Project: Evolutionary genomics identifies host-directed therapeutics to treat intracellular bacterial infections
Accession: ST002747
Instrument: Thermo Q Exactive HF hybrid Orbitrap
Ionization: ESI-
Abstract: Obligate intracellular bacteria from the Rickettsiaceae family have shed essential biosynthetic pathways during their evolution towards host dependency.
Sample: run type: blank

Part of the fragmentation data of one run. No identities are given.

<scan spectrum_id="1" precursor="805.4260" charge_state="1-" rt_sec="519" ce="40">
<mass_to_charge>301.7750 192.6259 189.1702 102.7116 279.7512 56.8278 207.5137 107.5025 112.6460</mass_to_charge>
<intensity>100 47 40 39 38 37 37 34 33</intensity>
</scan>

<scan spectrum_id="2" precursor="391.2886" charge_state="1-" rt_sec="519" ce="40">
<mass_to_charge>59.0126</mass_to_charge>
<intensity>100</intensity>
</scan>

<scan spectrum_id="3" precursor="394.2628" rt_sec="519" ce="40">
<mass_to_charge>61.9870 59.0126 301.8092 109.9476 211.2182 84.8756</mass_to_charge>
<intensity>100 30 25 18 18 17</intensity>
</scan>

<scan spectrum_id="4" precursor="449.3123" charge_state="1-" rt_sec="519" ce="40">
<mass_to_charge>301.7870 416.7909 64.4068 157.6916 61.8336 62.1912 54.5625</mass_to_charge>
<intensity>100 78 75 66 62 62 61</intensity>
</scan>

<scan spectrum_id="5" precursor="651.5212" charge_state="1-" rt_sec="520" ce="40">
<mass_to_charge>59.0127 128.1051 272.3197 53.8875</mass_to_charge>
<intensity>100 28 27 24</intensity>
</scan>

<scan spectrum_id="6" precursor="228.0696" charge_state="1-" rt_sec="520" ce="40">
<mass_to_charge>228.0695 156.0115 141.0007 92.0494 93.0335 108.0201 145.0406</mass_to_charge>
<intensity>100 89 28 20 13 11 9</intensity>
</scan>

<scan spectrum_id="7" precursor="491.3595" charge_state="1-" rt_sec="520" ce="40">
<mass_to_charge>301.8070 301.7747 269.1433 453.4178 255.0356 475.7545 350.0237 103.0262 289.7121 172.9251</mass_to_charge>
<intensity>100 99 78 77 75 75 74 73 68 67</intensity>
</scan>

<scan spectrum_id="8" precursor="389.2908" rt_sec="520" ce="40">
<mass_to_charge>59.0127 228.1643 212.1264 61.6279 73.8550 203.6392 87.7265 95.5277 108.6917 51.7146 76.6294</mass_to_charge>
<intensity>100 26 25 25 25 24 24 24 23 22 21</intensity>
</scan>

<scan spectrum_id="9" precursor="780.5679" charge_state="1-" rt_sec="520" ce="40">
<mass_to_charge>61.9871 301.8112 713.6254 301.7795 383.4060 83.0752 698.6654 66.0743 316.7404</mass_to_charge>
<intensity>100 10 8 7 7 7 7 7 6</intensity>
</scan>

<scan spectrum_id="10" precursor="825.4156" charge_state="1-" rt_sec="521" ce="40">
<mass_to_charge>61.9870</mass_to_charge>
<intensity>100</intensity>
</scan>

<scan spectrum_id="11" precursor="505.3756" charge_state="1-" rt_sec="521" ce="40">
<mass_to_charge>59.0125 445.3546 301.7909 265.0765</mass_to_charge>
<intensity>100 9 9 4</intensity>
</scan>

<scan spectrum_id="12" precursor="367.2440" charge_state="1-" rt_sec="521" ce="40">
<mass_to_charge>301.8064 301.7755 335.3279 78.0241</mass_to_charge>
<intensity>100 91 76 75</intensity>
</scan>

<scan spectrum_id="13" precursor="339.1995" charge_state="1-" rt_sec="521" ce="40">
<mass_to_charge>339.1999 183.0118 301.7877</mass_to_charge>
<intensity>100 40 7</intensity>
</scan>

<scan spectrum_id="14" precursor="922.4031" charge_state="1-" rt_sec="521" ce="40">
<mass_to_charge>115.9194 158.9749 301.7998 881.5378 893.3788 715.7576</mass_to_charge>
<intensity>100 25 22 15 14 13</intensity>
</scan>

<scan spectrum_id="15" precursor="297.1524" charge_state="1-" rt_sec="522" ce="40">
<mass_to_charge>297.1525 183.0110 51.0512 212.0894</mass_to_charge>
<intensity>100 40 5 4</intensity>
</scan>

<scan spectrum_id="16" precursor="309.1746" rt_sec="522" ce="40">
<mass_to_charge>309.1745 96.9590 301.7780 252.2396</mass_to_charge>
<intensity>100 56 13 8</intensity>
</scan>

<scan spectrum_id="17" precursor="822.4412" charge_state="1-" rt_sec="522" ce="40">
<mass_to_charge>59.0125 61.9870 301.8032</mass_to_charge>
<intensity>100 26 9</intensity>
</scan>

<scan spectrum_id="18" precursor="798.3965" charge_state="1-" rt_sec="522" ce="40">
<mass_to_charge>301.8026 301.7656 282.1873 165.9982 88.0149</mass_to_charge>
<intensity>100 49 32 27 26</intensity>
</scan>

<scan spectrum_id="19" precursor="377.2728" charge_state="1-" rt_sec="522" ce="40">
<mass_to_charge>301.7703 301.8125 65.3887 158.3339 83.5569 151.5505 211.2402 62.2283 51.2679</mass_to_charge>
<intensity>100 70 35 35 33 32 31 30 28</intensity>
</scan>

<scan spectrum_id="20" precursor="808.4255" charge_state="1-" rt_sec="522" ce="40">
<mass_to_charge>301.8003 61.9870 561.2458 679.7095 489.0471 474.0412 523.5933 551.6671</mass_to_charge>
<intensity>100 78 64 63 58 57 57 55</intensity>
</scan>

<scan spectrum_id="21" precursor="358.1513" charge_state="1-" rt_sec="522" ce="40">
<mass_to_charge>59.0125 184.0430 301.7876 60.9742 167.0345 182.1697 214.8786</mass_to_charge>
<intensity>100 43 24 20 19 19 18</intensity>
</scan>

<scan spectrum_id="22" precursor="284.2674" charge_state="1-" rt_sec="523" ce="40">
<mass_to_charge>284.2675 208.9903 135.1774 68.9577</mass_to_charge>
<intensity>100 5 5 5</intensity>
</scan>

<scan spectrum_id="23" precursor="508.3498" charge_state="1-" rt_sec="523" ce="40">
<mass_to_charge>61.9871 207.9535 58.9071 415.0411 230.8345 64.9159</mass_to_charge>
<intensity>100 24 22 21 20 17</intensity>
</scan>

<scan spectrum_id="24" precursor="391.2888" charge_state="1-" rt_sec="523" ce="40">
<mass_to_charge>59.0126</mass_to_charge>
<intensity>100</intensity>
</scan>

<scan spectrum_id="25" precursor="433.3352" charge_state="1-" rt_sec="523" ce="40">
<mass_to_charge>59.0124 301.7974 345.2895 282.4691 210.3869 73.2891 61.2856 64.4865 133.7671 64.5168</mass_to_charge>
<intensity>100 29 26 22 21 20 20 20 19 19</intensity>
</scan>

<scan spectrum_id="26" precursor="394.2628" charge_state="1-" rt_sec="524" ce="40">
<mass_to_charge>61.9871 301.7833 59.0128 183.0329</mass_to_charge>
<intensity>100 29 26 17</intensity>
</scan>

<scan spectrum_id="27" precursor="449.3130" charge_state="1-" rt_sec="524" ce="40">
<mass_to_charge>301.7784 234.0356 301.8148 427.0955 86.9775</mass_to_charge>
<intensity>100 52 48 46 45</intensity>
</scan>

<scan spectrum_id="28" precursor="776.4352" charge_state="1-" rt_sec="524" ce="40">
<mass_to_charge>451.4510 776.4359 301.7909 279.1777 61.9871</mass_to_charge>
<intensity>100 30 20 12 11</intensity>
</scan>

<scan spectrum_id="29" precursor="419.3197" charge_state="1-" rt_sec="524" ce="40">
<mass_to_charge>59.0126 301.7834 318.7773 161.0407 77.9267 68.9186 110.9160</mass_to_charge>
<intensity>100 68 42 39 36 36 34</intensity>
</scan>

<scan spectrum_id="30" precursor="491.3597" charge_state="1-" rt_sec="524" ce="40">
<mass_to_charge>301.7952 221.7617 61.9873 69.0158</mass_to_charge>
<intensity>100 54 53 52</intensity>
</scan>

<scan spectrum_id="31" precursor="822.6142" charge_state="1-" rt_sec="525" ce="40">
<mass_to_charge>61.9870 59.0125 301.7944 406.1973 179.0389 111.9274</mass_to_charge>
<intensity>100 34 13 8 7 6</intensity>
</scan>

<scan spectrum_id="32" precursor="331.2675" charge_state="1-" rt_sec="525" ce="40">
<mass_to_charge>331.2668 313.2567 301.8103 89.0645</mass_to_charge>
<intensity>100 20 14 11</intensity>
</scan>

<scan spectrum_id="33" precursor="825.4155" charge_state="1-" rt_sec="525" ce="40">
<mass_to_charge>61.9870 301.7782</mass_to_charge>
<intensity>100 4</intensity>
</scan>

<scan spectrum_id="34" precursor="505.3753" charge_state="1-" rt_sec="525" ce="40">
<mass_to_charge>59.0125 445.3536 301.7798 140.8752</mass_to_charge>
<intensity>100 12 10 5</intensity>
</scan>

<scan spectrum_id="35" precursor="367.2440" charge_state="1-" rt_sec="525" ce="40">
<mass_to_charge>301.7931 280.2082 353.4003 237.0399 254.9582 71.8890</mass_to_charge>
<intensity>100 65 62 60 56 53</intensity>
</scan>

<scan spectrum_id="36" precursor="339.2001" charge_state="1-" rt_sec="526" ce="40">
<mass_to_charge>339.1994 183.0108 291.9249 301.8059 98.8985 72.1040</mass_to_charge>
<intensity>100 38 6 5 4 4</intensity>
</scan>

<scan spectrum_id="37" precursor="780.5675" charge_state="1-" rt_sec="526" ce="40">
<mass_to_charge>61.9871 301.7869 628.3911 282.7064 57.9250</mass_to_charge>
<intensity>100 8 7 7 6</intensity>
</scan>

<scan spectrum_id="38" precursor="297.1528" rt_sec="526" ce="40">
<mass_to_charge>297.1528 183.0109 293.9406 79.9382 129.9721</mass_to_charge>
<intensity>100 36 7 6 6</intensity>
</scan>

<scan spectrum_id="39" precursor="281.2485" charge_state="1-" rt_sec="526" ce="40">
<mass_to_charge>281.2485 220.9130</mass_to_charge>
<intensity>100 1</intensity>
</scan>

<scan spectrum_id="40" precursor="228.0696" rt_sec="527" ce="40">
<mass_to_charge>228.0700 156.0110 141.0008 92.0497 93.0337 179.0117 108.0207</mass_to_charge>
<intensity>100 81 37 23 12 11 11</intensity>
</scan>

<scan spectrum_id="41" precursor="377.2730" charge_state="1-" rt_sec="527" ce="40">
<mass_to_charge>301.8086 85.9678 256.8886 192.1614</mass_to_charge>
<intensity>100 91 88 87</intensity>
</scan>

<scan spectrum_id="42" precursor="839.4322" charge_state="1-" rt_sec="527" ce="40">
<mass_to_charge>451.4523 61.9871 301.8021 102.0910 530.9856 118.1187</mass_to_charge>
<intensity>100 98 70 56 55 53</intensity>
</scan>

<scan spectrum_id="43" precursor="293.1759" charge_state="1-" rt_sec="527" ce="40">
<mass_to_charge>221.1540 236.1050 293.1765 220.1464 193.1591 96.9589 192.1148 136.0879 249.1863 79.9564 71.0126 110.8933 71.9650 50.9300</mass_to_charge>
<intensity>100 66 57 52 38 27 20 18 11 7 6 5 5 4</intensity>
</scan>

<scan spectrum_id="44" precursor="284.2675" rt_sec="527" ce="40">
<mass_to_charge>284.2676 159.1989 76.8885 65.9767</mass_to_charge>
<intensity>100 5 5 5</intensity>
</scan>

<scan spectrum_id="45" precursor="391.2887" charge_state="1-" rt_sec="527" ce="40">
<mass_to_charge>59.0125</mass_to_charge>
<intensity>100</intensity>
</scan>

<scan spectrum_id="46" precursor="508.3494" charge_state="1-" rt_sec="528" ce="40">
<mass_to_charge>61.9872 301.7840 310.2366 209.0311 170.1330 178.0567</mass_to_charge>
<intensity>100 54 24 22 19 19</intensity>
</scan>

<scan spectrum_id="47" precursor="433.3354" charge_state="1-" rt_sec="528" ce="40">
<mass_to_charge>59.0128 301.7762 210.1805 72.9192</mass_to_charge>
<intensity>100 27 25 19</intensity>
</scan>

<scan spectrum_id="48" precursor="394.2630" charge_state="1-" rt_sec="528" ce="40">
<mass_to_charge>61.9871 301.8007 59.0126 301.7646 145.8321 150.0613</mass_to_charge>
<intensity>100 37 21 15 15 13</intensity>
</scan>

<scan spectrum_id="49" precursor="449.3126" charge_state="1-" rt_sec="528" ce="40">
<mass_to_charge>301.7839 384.6713 384.6110 106.7161 75.5002 59.0124</mass_to_charge>
<intensity>100 73 71 67 60 57</intensity>
</scan>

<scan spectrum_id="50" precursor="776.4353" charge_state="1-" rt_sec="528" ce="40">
<mass_to_charge>451.4520 776.4352 61.9872</mass_to_charge>
<intensity>100 38 3</intensity>
</scan>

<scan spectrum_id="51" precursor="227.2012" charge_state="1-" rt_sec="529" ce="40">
<mass_to_charge>227.2015 82.1143 212.4970 200.3880 111.5083 59.4170 109.8592 97.3506</mass_to_charge>
<intensity>100 14 12 11 10 10 9 9</intensity>
</scan>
